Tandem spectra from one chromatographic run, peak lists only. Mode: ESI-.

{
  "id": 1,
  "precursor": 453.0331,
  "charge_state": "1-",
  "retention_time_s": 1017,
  "peak_mz": [453.0330,213.0135,217.1998,143.0101,112.9845,96.9588],
  "RelativeIntensity": [100,52,28,21,15,7]
}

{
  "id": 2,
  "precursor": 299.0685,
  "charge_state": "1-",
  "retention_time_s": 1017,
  "peak_mz": [257.0216,278.9846,299.0681,213.0139,258.9978,232.9830,253.2547,237.2985,54.9504,250.9956,279.0114],
  "RelativeIntensity": [100,55,45,12,9,6,6,5,5,5,5]
}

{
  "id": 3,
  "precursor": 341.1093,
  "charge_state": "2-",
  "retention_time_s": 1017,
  "peak_mz": [89.0234,59.0127,119.0336,216.6233,71.0126,113.0232,101.0232,179.0556,320.9947,300.9903,60.7513,280.9831,64.6789,216.9885,254.9866,71.3871,127.6402,104.6036,77.5667],
  "RelativeIntensity": [100,54,37,32,30,29,26,21,18,17,17,16,10,10,10,9,9,9,8]
}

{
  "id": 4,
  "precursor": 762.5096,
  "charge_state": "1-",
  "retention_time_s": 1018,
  "peak_mz": [302.2411,713.2249,61.0151,61.0183,636.6299,139.9993,522.5612,79.9399,75.9797],
  "RelativeIntensity": [100,48,46,42,35,34,33,31,30]
}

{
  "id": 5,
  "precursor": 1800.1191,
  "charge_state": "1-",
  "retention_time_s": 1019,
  "peak_mz": [1128.0917,163.6458,586.6824,197.0293,127.7524],
  "RelativeIntensity": [100,93,87,84,81]
}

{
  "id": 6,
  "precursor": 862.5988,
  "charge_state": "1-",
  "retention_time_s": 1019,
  "peak_mz": [61.0058,213.0131,61.0027,558.3879,402.7615,214.7785,101.0316],
  "RelativeIntensity": [100,92,62,59,49,47,47]
}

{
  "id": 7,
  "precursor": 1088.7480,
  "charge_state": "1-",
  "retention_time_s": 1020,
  "peak_mz": [1088.7483,893.6158,197.1285,256.2037,143.1179,155.0812,508.3485,807.3146,932.6617,144.1021,737.5276,407.6613],
  "RelativeIntensity": [100,65,53,42,34,29,26,19,19,18,18,15]
}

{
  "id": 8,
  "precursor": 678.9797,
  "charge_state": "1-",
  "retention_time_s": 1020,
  "peak_mz": [166.9917,314.9857,678.9761,302.2361,61.0126,404.8701,112.9308],
  "RelativeIntensity": [100,15,14,13,7,4,3]
}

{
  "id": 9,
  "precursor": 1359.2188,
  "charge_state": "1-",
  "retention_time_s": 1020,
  "peak_mz": [217.9289,704.6456,128.9735,309.8209,500.0263,277.8501,134.0686,135.0406,558.2169],
  "RelativeIntensity": [100,36,36,35,33,33,31,31,29]
}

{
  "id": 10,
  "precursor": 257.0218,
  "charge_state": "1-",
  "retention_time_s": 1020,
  "peak_mz": [213.0145,257.0213,216.0366,216.9900,216.0115,228.9883,236.9962,73.1049,140.9955,176.8544,69.0056],
  "RelativeIntensity": [100,44,34,27,21,15,15,11,10,9,9]
}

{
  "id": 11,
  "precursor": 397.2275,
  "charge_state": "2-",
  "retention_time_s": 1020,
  "peak_mz": [397.2264,216.0238,96.9587,60.7963,193.1376,143.2546,71.1785,132.1446,147.3321,89.0273,239.6483,88.5852,64.2327,129.5699,86.7337,54.4516,50.6554],
  "RelativeIntensity": [100,35,34,10,8,7,7,7,7,7,6,6,6,6,6,6,6]
}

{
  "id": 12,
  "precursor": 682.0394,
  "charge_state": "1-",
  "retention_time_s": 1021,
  "peak_mz": [453.0338,682.0408,302.2319,61.0059,213.0146,114.0002,61.0091],
  "RelativeIntensity": [100,64,49,41,32,27,24]
}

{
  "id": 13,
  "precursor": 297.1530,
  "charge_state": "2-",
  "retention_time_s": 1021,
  "peak_mz": [297.1528,183.0114,256.9844,276.9906,218.8265,184.0192,228.9878,256.0248,60.6601,144.9637,183.1370,180.6230,92.9266,81.4073,244.9030,312.7323,78.1119,75.9818],
  "RelativeIntensity": [100,10,7,7,4,3,3,3,2,2,2,2,2,2,2,2,2,2]
}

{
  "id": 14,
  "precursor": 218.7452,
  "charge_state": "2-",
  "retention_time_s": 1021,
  "peak_mz": [198.9815,178.9923,198.9989,60.6583,170.9868,61.9744,61.8751,53.4496,89.0003],
  "RelativeIntensity": [100,72,58,38,29,28,22,22,21]
}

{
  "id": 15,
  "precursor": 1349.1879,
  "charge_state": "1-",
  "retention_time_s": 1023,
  "peak_mz": [713.3437,290.2644,350.7167,925.3234,306.6648,898.8599],
  "RelativeIntensity": [100,97,93,90,86,79]
}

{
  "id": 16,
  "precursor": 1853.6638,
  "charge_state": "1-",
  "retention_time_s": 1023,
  "peak_mz": [214.9060,214.9324,1131.6237,368.1884,956.8198,335.3145,180.1428,181.1097],
  "RelativeIntensity": [100,89,31,23,23,22,21,20]
}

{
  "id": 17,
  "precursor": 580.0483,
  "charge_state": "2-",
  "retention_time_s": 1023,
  "peak_mz": [580.0490,214.9100,367.0349,60.9621,60.9591,184.8116,392.6955,75.8289,282.9571,71.1320,258.1964,126.1627,346.5257,98.8539,78.6144],
  "RelativeIntensity": [100,49,17,9,7,7,6,6,6,6,6,6,5,5,5]
}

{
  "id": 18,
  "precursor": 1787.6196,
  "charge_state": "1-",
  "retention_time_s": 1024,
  "peak_mz": [541.4619,559.4725,497.4733,713.2441,161.3329,542.4644,137.6288,285.5737,140.5086,225.4718,252.9453],
  "RelativeIntensity": [100,60,52,45,39,37,32,31,30,28,27]
}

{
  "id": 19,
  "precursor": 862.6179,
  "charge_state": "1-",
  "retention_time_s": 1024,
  "peak_mz": [61.0066,251.8667,213.0141,331.1148,247.0068,176.0521,199.1273,92.9180],
  "RelativeIntensity": [100,72,72,65,59,54,54,54]
}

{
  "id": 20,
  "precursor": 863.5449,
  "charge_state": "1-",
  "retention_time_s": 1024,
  "peak_mz": [61.0037,213.0151,703.5012,494.4095,113.9234],
  "RelativeIntensity": [100,100,79,51,45]
}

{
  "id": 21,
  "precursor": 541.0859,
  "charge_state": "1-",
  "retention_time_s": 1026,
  "peak_mz": [497.0964,213.0139,195.0237,61.0086,144.9641,303.8335,401.4665,238.7821],
  "RelativeIntensity": [100,74,11,8,7,5,4,3]
}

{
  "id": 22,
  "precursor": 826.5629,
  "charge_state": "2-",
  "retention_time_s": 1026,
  "peak_mz": [61.0067,770.3901,113.9668],
  "RelativeIntensity": [100,61,54]
}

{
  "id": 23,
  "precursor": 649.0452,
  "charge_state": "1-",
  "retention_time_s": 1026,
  "peak_mz": [649.0472,61.0130,435.0250,123.9060,57.0754],
  "RelativeIntensity": [100,25,24,12,10]
}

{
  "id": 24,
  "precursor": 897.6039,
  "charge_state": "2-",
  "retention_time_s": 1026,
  "peak_mz": [227.2016,679.4084,761.2358,298.3147,262.2819,271.4457,683.9014,296.9488,148.4948,126.4078],
  "RelativeIntensity": [100,52,46,37,36,35,35,32,29,28]
}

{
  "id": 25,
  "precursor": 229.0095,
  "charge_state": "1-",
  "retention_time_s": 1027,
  "peak_mz": [229.0094],
  "RelativeIntensity": [100]
}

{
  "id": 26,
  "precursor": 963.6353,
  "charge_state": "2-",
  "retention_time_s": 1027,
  "peak_mz": [227.2015,210.0177,849.0297,225.1864,849.5363,215.8164,432.5342,251.2094,137.4158,196.0265,201.5351],
  "RelativeIntensity": [100,86,26,26,21,20,19,19,19,18,15]
}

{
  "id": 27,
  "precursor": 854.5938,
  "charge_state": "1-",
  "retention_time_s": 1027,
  "peak_mz": [61.0072,203.2707,269.4243,117.2262,273.9056,62.8413,168.4560,154.4507,65.1766],
  "RelativeIntensity": [100,46,43,43,42,42,41,41,41]
}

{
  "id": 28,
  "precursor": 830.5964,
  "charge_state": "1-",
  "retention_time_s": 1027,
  "peak_mz": [61.0086,302.2327,279.2317,333.7389,730.7092,595.3096,292.9664,538.8393,136.8275,567.9487,246.1794],
  "RelativeIntensity": [100,91,66,48,47,46,45,45,44,43,40]
}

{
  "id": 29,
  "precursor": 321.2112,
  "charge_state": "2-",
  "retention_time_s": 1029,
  "peak_mz": [321.2108,96.9591,300.9917,254.9864,61.0069,330.2590,61.4564,252.9886,237.0440,69.1504,66.2659,106.3056,114.6923,187.5334,90.6503],
  "RelativeIntensity": [100,51,10,7,6,3,3,3,3,2,2,2,2,2,2]
}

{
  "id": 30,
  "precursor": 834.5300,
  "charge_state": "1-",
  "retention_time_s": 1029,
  "peak_mz": [283.2653,61.0037,780.0609,270.0961],
  "RelativeIntensity": [100,94,52,51]
}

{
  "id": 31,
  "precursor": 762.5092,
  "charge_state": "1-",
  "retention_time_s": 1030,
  "peak_mz": [61.0075,302.1878,183.8784,240.1624,509.8202,442.9587,458.1257],
  "RelativeIntensity": [100,81,50,44,43,41,38]
}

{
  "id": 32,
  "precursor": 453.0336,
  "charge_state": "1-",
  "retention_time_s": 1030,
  "peak_mz": [453.0354,213.0154,143.0107,112.9845],
  "RelativeIntensity": [100,39,19,12]
}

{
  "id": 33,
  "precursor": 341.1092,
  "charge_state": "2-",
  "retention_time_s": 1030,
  "peak_mz": [89.0233,59.0128,216.6154,71.0127,101.0233,300.9896,320.9967,119.0341,113.0231,290.9846,179.0550,254.9847,341.1094,280.9863,60.7509,60.7540,108.6855,127.0216,84.9951,162.8947,121.0845,114.9859,117.6623],
  "RelativeIntensity": [100,58,54,39,31,30,26,25,25,17,16,15,13,13,13,13,11,11,11,10,10,10,10]
}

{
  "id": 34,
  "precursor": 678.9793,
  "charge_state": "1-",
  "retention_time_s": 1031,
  "peak_mz": [166.9919,314.9866,678.9812,61.0085,302.2414,520.4146,401.0485,51.0640],
  "RelativeIntensity": [100,19,13,6,5,3,3,3]
}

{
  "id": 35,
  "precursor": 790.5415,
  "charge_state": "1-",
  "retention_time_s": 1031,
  "peak_mz": [302.1891,61.0079,112.0842,570.8229,236.0738,383.1718,479.1878,74.9986,337.0687,88.9606],
  "RelativeIntensity": [100,99,46,45,43,41,41,40,39,35]
}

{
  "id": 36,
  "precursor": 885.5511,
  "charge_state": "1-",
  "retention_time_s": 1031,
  "peak_mz": [302.1832,713.3523,401.7426,249.9136,501.1472,453.7112,348.2090,104.1396],
  "RelativeIntensity": [100,68,48,43,43,41,40,40]
}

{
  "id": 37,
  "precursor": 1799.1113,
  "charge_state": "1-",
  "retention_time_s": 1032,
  "peak_mz": [302.1865,158.9246,713.4924,829.3363,488.8741,327.7036,193.3432,263.2224,132.3978],
  "RelativeIntensity": [100,57,47,40,33,31,30,28,27]
}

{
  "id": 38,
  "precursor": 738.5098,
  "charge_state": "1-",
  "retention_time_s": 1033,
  "peak_mz": [217.9241,217.9499,306.0725,217.7597,95.9496,215.9281],
  "RelativeIntensity": [100,60,35,35,35,35]
}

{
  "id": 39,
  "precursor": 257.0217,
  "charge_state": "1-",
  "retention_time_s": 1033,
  "peak_mz": [213.0147,257.0257,217.2233,216.9892,236.9960,92.9945,195.1753,194.1310,72.9047],
  "RelativeIntensity": [100,80,40,30,21,15,12,12,9]
}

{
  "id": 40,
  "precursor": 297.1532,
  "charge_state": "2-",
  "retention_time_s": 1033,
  "peak_mz": [297.1527,183.0120,256.9832,276.9888,61.0059,228.9889,184.0180,92.9265,256.0238,236.9970,201.8742,183.1387,100.0940,83.5917],
  "RelativeIntensity": [100,9,7,6,4,3,3,2,2,2,2,2,2,2]
}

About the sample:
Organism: Mus musculus
Mass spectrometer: Thermo Q Exactive HF-X Orbitrap
Sample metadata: strain: C57BL/6J; material: liver; genotype: wild type; method: reversed phase C18 lipidomics, positive/negative switching; extract: water/methanol/MTBE liquid-liquid partition; chromatography: Reversed phase; Acquity BEH C18 (100 x 2.1mm, 1.7um)
Dataset: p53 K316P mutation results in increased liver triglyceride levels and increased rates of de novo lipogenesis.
